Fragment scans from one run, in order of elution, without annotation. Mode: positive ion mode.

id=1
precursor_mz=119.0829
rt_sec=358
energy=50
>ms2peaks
58.0650 (33) 59.0685 (38) 59.0729 (73) 60.0762 (100)

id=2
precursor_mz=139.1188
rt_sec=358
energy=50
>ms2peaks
47.0532 (15) 92.1101 (100) 121.0408 (15)

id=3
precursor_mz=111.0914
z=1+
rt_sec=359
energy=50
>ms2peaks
70.0651 (20) 111.0916 (100)

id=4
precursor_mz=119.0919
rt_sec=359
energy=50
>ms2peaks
58.0651 (4) 59.0685 (6) 59.0729 (10) 60.0704 (2) 60.0762 (12)
119.0898 (100)

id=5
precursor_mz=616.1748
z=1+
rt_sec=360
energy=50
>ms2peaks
105.0896 (6) 112.8546 (5) 295.7886 (6) 432.8405 (5) 449.2487 (5)
482.1181 (9) 483.1278 (13) 496.1348 (8) 497.1433 (57) 498.1493 (67)
504.6020 (5) 557.1629 (68) 616.1759 (100)

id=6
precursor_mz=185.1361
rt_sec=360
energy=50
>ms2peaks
98.9611 (16) 116.9721 (34) 117.9800 (55) 129.0376 (12) 139.9874 (19)
140.9961 (15) 185.1368 (100)

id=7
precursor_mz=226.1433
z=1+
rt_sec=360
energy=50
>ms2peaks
97.7057 (19) 226.1434 (100)

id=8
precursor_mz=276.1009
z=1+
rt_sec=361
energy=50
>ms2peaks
116.8496 (58) 161.0372 (59) 190.2258 (72) 200.0841 (100)

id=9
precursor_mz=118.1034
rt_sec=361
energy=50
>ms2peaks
58.0650 (47) 59.0729 (100)

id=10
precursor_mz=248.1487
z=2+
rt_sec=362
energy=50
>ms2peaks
78.3514 (24) 85.0286 (100) 132.8353 (24) 218.8116 (29) 248.1483 (44)

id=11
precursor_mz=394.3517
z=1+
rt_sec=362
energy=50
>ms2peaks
51.9947 (75) 56.2296 (84) 57.6359 (96) 82.7166 (87) 101.8257 (94)
115.7286 (72) 118.4227 (76) 211.6102 (80) 228.4274 (86) 387.2504 (100)

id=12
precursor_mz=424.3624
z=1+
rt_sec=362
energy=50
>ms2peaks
55.0971 (77) 57.4002 (100) 160.5794 (80) 199.0793 (80) 283.6954 (87)
410.3451 (90)

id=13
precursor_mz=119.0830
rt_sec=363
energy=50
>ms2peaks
58.0651 (34) 59.0685 (44) 59.0729 (68) 60.0762 (100)

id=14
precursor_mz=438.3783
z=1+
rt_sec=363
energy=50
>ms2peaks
89.0597 (91) 95.0652 (91) 255.2313 (89) 263.1211 (100) 402.9360 (91)

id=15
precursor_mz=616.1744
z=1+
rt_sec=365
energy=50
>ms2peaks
69.9535 (7) 482.1187 (10) 483.1306 (13) 497.1426 (57) 498.1512 (74)
557.1655 (81) 616.1763 (100)

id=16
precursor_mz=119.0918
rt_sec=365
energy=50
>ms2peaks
58.0650 (4) 59.0685 (5) 59.0729 (9) 60.0762 (12) 119.0898 (100)

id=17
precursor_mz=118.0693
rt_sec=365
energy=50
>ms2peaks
58.0650 (44) 59.0729 (100)

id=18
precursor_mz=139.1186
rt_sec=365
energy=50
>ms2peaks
48.9423 (15) 74.0868 (25) 92.1103 (100)

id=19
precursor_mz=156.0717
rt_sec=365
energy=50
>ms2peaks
60.0566 (100) 63.0172 (60) 74.0965 (31) 109.0633 (61) 112.0525 (21)
130.0623 (25) 138.0492 (35)

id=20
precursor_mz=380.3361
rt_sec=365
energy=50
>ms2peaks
52.4638 (99) 60.8166 (97) 69.8324 (86) 83.8415 (91) 92.0570 (92)
273.8322 (100)

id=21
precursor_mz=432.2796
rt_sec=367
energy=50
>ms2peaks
61.9748 (74) 66.5330 (83) 169.5932 (80) 331.0333 (83) 388.3670 (100)

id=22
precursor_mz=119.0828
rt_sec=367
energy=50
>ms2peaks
58.0651 (35) 59.0685 (48) 59.0729 (75) 60.0705 (13) 60.0762 (100)

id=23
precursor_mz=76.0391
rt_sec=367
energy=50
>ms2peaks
69.0083 (52) 76.0395 (100)

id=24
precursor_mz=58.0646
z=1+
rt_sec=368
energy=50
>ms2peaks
42.0338 (4) 43.0178 (100)

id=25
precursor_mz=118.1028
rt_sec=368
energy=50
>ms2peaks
58.0651 (49) 59.0729 (100)

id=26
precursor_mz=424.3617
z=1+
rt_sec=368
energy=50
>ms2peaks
68.9976 (100) 70.7246 (93) 101.1917 (90) 329.6728 (99)

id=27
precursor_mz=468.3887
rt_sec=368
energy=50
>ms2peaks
57.5532 (64) 74.5192 (69) 78.1747 (68) 89.0596 (100) 289.4724 (73)

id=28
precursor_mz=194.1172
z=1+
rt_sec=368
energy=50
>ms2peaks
58.0652 (26) 107.0494 (24) 135.0440 (100) 194.1176 (54)

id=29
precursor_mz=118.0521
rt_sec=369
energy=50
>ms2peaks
58.0650 (43) 59.0729 (100)

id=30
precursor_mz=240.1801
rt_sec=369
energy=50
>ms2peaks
58.0653 (100) 88.6719 (80) 94.7673 (78) 129.9540 (81) 212.5131 (85)
228.4128 (68)

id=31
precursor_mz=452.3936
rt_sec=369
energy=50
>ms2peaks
55.0235 (63) 55.9532 (64) 65.4451 (71) 65.7716 (74) 95.2363 (100)
215.2265 (67)

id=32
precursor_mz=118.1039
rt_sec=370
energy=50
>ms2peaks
58.0650 (43) 59.0729 (100)

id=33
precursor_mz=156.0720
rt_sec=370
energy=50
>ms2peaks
60.0565 (100) 63.0173 (68) 68.0147 (4) 74.0964 (5) 77.0276 (8)
78.0673 (6) 91.0401 (7) 107.0658 (16) 109.0632 (46) 130.0626 (5)
138.0484 (31) 152.9023 (4)

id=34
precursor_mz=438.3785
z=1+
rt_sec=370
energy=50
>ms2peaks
89.0595 (82) 133.0872 (100) 141.0304 (67) 230.7731 (92)

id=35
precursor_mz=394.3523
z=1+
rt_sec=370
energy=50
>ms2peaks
52.1837 (100) 63.4253 (86) 97.2635 (88) 155.0221 (99) 174.1227 (88)
232.2461 (98)

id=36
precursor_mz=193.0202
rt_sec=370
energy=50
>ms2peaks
61.7362 (15) 62.1905 (16) 62.8314 (16) 80.0142 (14) 94.6163 (16)
106.8128 (17) 119.9915 (26) 193.0201 (100)

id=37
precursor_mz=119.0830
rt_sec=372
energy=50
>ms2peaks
58.0651 (35) 59.0685 (43) 59.0729 (76) 60.0704 (15) 60.0762 (100)

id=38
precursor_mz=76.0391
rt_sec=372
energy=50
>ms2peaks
57.2407 (61) 76.0395 (100)

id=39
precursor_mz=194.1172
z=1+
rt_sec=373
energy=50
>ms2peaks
58.0651 (39) 107.0499 (20) 135.0441 (100) 194.1168 (56)

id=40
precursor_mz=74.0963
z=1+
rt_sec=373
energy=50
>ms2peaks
68.2382 (100)

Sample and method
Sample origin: Homo sapiens (uninfected)
Instrument: Thermo Orbitrap Exploris 240
Run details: health: uninfected; material: red blood cells; time: 12 h; treatment: vehicle (DMSO); chromatography: HILIC; Atlantis Premier BEH Z-HILIC (100 x 2.1mm, 1.7um)
Title: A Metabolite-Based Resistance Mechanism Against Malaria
